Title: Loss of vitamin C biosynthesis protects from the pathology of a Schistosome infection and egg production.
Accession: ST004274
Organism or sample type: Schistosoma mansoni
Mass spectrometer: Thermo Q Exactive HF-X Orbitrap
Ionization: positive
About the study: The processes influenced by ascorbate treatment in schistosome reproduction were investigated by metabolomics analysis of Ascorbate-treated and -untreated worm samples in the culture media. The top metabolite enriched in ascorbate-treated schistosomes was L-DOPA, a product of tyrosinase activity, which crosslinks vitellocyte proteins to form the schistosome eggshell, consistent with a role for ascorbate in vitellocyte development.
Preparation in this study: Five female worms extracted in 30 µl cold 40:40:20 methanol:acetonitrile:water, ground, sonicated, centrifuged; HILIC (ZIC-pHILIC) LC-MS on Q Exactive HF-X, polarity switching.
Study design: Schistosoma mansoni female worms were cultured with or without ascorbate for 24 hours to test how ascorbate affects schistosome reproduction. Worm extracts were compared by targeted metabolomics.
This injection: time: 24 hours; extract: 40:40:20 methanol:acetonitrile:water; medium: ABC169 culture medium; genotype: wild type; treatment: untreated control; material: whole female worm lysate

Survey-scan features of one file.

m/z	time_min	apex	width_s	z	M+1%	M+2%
177.123	12.64	4.9e5	21	-	-	-
213.074	12.64	3.7e5	10	-	-	-
170.128	12.64	2.7e5	16	-	-	-
225.379	12.64	2.3e5	21	-	-	-
246.206	12.64	2.0e5	23	-	-	-
175.730	12.64	1.8e5	11	-	-	-
175.133	12.66	3.7e5	8	-	-	-
749.821	12.66	2.2e5	11	-	-	-
100.075	12.66	2.0e5	15	-	-	-
546.398	12.66	1.8e5	24	-	-	-
159.112	12.66	1.3e5	62	-	-	-
414.320	12.66	1.2e5	20	-	-	-
185.050	12.66	1.0e5	7	-	-	-
371.211	12.66	9.6e4	15	-	-	-
314.917	12.66	7.6e4	18	-	-	-
175.126	12.68	6.9e5	17	-	-	-
869.083	12.68	1.3e5	8	-	-	-
175.077	12.70	1.0e6	19	-	-	-
199.180	12.70	1.7e5	36	-	-	-
225.042	12.70	1.1e5	18	-	-	-
109.076	12.72	2.9e5	67	-	-	-
125.071	12.72	2.8e5	45	-	-	-
817.897	12.72	2.2e5	18	-	-	-
115.086	12.72	2.2e5	38	-	-	-
113.090	12.72	1.3e5	7	-	-	-
111.044	12.72	1.2e5	9	-	-	-
248.058	12.72	1.2e5	29	-	-	-
178.122	12.72	9.4e4	30	-	-	-
171.149	12.74	1.5e6	347	-	-	-
225.377	12.74	2.0e5	30	-	-	-
385.152	12.74	1.7e5	68	-	-	-
383.216	12.74	1.0e5	39	-	-	-
402.178	12.76	3.5e5	47	-	-	-
113.107	12.76	1.2e5	65	-	-	-
373.097	12.76	1.1e5	10	-	-	-
84.081	12.78	2.3e6	8	-	-	-
445.118	12.78	1.1e6	161	-	-	-
239.105	12.78	1.4e5	16	-	-	-
167.048	12.78	8.3e4	16	-	-	-
317.933	12.78	8.1e4	7	-	-	-
270.147	12.78	8.0e4	18	-	-	-
114.055	12.80	1.8e5	28	-	-	-
698.252	12.80	1.0e5	112	-	-	-
199.107	12.80	6.2e4	25	-	-	-
194.153	12.82	1.3e5	16	-	-	-
140.002	12.82	9.3e4	5	-	-	-
212.152	12.82	7.8e4	23	-	-	-
749.655	12.82	7.3e4	10	-	-	-
175.163	12.84	5.8e5	14	-	-	-
923.342	12.84	2.0e5	10	-	-	-
81.045	12.84	1.2e5	30	-	-	-
154.044	12.84	6.3e4	10	-	-	-
175.114	12.85	7.7e5	7	-	-	-
124.087	12.85	2.8e5	53	-	-	-
175.128	12.85	2.3e5	20	-	-	-
98.060	12.85	1.6e5	42	-	-	-
212.101	12.85	1.2e5	9	-	-	-
125.107	12.85	1.1e5	17	-	-	-
89.079	12.85	1.0e5	39	-	-	-
212.038	12.85	8.9e4	37	-	-	-
185.050	12.87	1.1e5	17	-	-	-
136.087	12.87	9.6e4	33	-	-	-
158.081	12.87	9.5e4	7	-	-	-
118.065	12.87	9.2e4	10	-	-	-
313.175	12.87	6.9e4	13	-	-	-
405.198	12.87	6.7e4	10	-	-	-
127.050	12.87	6.5e4	16	-	-	-
333.167	12.87	6.2e4	6	-	-	-
280.983	12.89	1.4e5	13	-	-	-
370.294	12.89	1.0e5	80	-	-	-
213.093	12.89	7.0e4	24	-	-	-
212.089	12.91	1.1e5	20	-	-	-
820.968	12.91	9.0e4	10	-	-	-
130.159	12.93	1.1e5	35	-	-	-
915.347	12.93	9.3e4	10	-	-	-
391.283	12.93	6.1e4	15	-	-	-
868.967	12.95	1.5e5	8	-	-	-
820.858	12.97	1.4e5	14	-	-	-
82.065	12.97	1.0e5	14	-	-	-
113.090	12.97	1.0e5	7	-	-	-
346.981	12.99	8.9e4	99	-	-	-
465.143	13.01	5.8e4	7	-	-	-
183.061	13.03	4.6e4	8	-	-	-
105.042	13.05	1.2e5	23	-	-	-
293.987	13.05	6.4e4	16	-	-	-
333.168	13.05	6.1e4	22	-	-	-
448.116	13.05	5.0e4	7	-	-	-
820.914	13.07	1.7e5	10	-	-	-
157.073	13.07	8.9e4	47	-	-	-
189.073	13.07	6.4e4	9	-	-	-
87.044	13.07	6.1e4	30	-	-	-
158.081	13.09	8.2e4	40	-	-	-
239.148	13.09	6.6e4	5	-	-	-
189.134	13.10	6.0e5	23	-	-	-
985.029	13.12	8.2e4	7	-	-	-
869.148	13.14	1.2e5	13	-	-	-
84.064	13.14	9.7e4	75	-	-	-
175.124	13.16	3.1e5	7	-	-	-
869.319	13.16	1.5e5	13	-	-	-
212.101	13.16	1.2e5	12	-	-	-
